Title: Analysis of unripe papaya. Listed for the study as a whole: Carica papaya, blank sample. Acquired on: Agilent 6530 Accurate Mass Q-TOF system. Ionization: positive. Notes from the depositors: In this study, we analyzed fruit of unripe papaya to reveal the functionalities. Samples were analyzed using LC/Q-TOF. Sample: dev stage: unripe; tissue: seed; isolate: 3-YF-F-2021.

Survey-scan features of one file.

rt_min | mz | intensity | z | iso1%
26.32 | 97.968 | 1.2e3 | - | -
26.38 | 107.069 | 1.3e3 | - | -
26.39 | 228.193 | 1.7e3 | - | -
26.40 | 59.051 | 1.4e3 | - | -
26.41 | 240.129 | 1.4e3 | - | -
26.43 | 228.266 | 2.9e3 | - | -
26.46 | 117.090 | 1.2e3 | - | -
26.47 | 270.170 | 1.2e3 | - | -
26.48 | 205.141 | 1.4e3 | - | -
26.49 | 371.323 | 2.4e3 | - | -
26.51 | 302.267 | 1.2e3 | - | -
26.54 | 128.022 | 1.3e3 | - | -
26.56 | 579.289 | 1.3e3 | - | -
26.58 | 418.219 | 3.1e3 | 1 | 32
26.58 | 513.242 | 1.5e3 | - | -
26.62 | 152.035 | 1.4e3 | - | -
26.63 | 182.971 | 1.1e3 | - | -
26.72 | 112.006 | 1.8e3 | - | -
26.72 | 182.966 | 1.2e3 | - | -
26.73 | 228.191 | 1.3e3 | - | -
26.74 | 198.940 | 1.2e3 | - | -
26.77 | 261.107 | 3.6e3 | - | -
26.77 | 230.245 | 2.2e3 | - | -
26.78 | 171.146 | 1.5e3 | - | -
26.78 | 107.069 | 1.2e3 | - | -
26.78 | 223.987 | 1.8e3 | - | -
26.79 | 59.050 | 1.7e3 | - | -
26.82 | 152.036 | 1.2e3 | - | -
26.84 | 277.083 | 1.1e3 | - | -
26.87 | 142.999 | 2.0e3 | - | -
26.89 | 228.193 | 1.7e3 | - | -
26.90 | 107.069 | 1.2e3 | - | -
26.93 | 240.131 | 1.3e3 | - | -
26.95 | 240.130 | 1.2e3 | - | -
27.00 | 128.023 | 1.2e3 | - | -
27.01 | 388.186 | 1.2e3 | - | -
27.02 | 404.201 | 1.3e3 | - | -
27.04 | 418.221 | 1.6e3 | - | -
27.04 | 404.206 | 1.5e3 | - | -
27.05 | 388.180 | 1.4e3 | - | -
27.05 | 425.133 | 1.2e3 | - | -
27.06 | 223.092 | 1.5e3 | - | -
27.17 | 97.968 | 1.2e3 | - | -
27.18 | 249.183 | 1.7e3 | - | -
27.20 | 555.291 | 1.2e3 | - | -
27.21 | 328.010 | 1.4e3 | - | -
27.22 | 330.008 | 1.3e3 | - | -
27.22 | 387.173 | 1.2e3 | - | -
27.23 | 252.994 | 1.6e3 | - | -
27.24 | 250.998 | 2.2e3 | - | -
27.29 | 228.193 | 1.6e3 | - | -
27.30 | 177.052 | 1.2e3 | - | -
27.36 | 171.146 | 1.5e3 | - | -
27.36 | 59.052 | 1.2e3 | - | -
27.39 | 153.032 | 1.1e3 | - | -
27.40 | 128.022 | 1.2e3 | - | -
27.41 | 209.057 | 1.3e3 | - | -
27.45 | 171.147 | 1.6e3 | - | -
27.48 | 223.985 | 1.9e3 | - | -
27.49 | 240.130 | 1.3e3 | - | -
27.53 | 240.127 | 1.2e3 | - | -
27.55 | 376.256 | 1.6e3 | - | -
27.55 | 228.194 | 1.6e3 | - | -
27.56 | 394.282 | 1.2e3 | - | -
27.59 | 223.987 | 1.6e3 | - | -
27.60 | 288.249 | 1.3e3 | - | -
27.62 | 250.234 | 1.7e3 | - | -
27.63 | 256.224 | 1.5e3 | - | -
27.63 | 220.197 | 2.8e3 | - | -
27.64 | 241.176 | 1.2e3 | - | -
27.65 | 89.059 | 1.6e3 | - | -
27.65 | 261.108 | 3.3e3 | - | -
27.66 | 228.193 | 1.5e3 | - | -
27.68 | 142.999 | 1.9e3 | - | -
27.69 | 117.091 | 1.4e3 | - | -
27.74 | 219.190 | 1.3e3 | - | -
27.74 | 223.986 | 1.3e3 | - | -
27.77 | 437.190 | 1.4e3 | - | -
27.78 | 453.164 | 2.3e3 | - | -
27.78 | 473.261 | 3.6e3 | - | -
27.78 | 119.084 | 1.5e3 | - | -
27.79 | 114.090 | 1.8e3 | - | -
27.79 | 230.245 | 1.2e3 | - | -
27.79 | 112.006 | 1.6e3 | - | -
27.83 | 117.091 | 1.2e3 | - | -
27.83 | 152.038 | 1.1e3 | - | -
27.87 | 182.966 | 1.3e3 | - | -
27.90 | 480.305 | 2.4e3 | - | -
27.90 | 112.007 | 1.6e3 | - | -
27.90 | 128.023 | 1.2e3 | - | -
27.95 | 402.187 | 1.4e3 | 1 | 32
27.95 | 237.183 | 1.4e3 | - | -
27.95 | 228.193 | 1.6e3 | - | -
27.98 | 285.154 | 3.0e3 | - | -
27.99 | 240.131 | 1.1e3 | - | -
27.99 | 301.129 | 1.2e3 | - | -
28.00 | 59.051 | 1.3e3 | - | -
28.00 | 69.070 | 2.0e3 | - | -
28.05 | 171.147 | 1.7e3 | - | -
28.08 | 194.116 | 1.4e3 | - | -
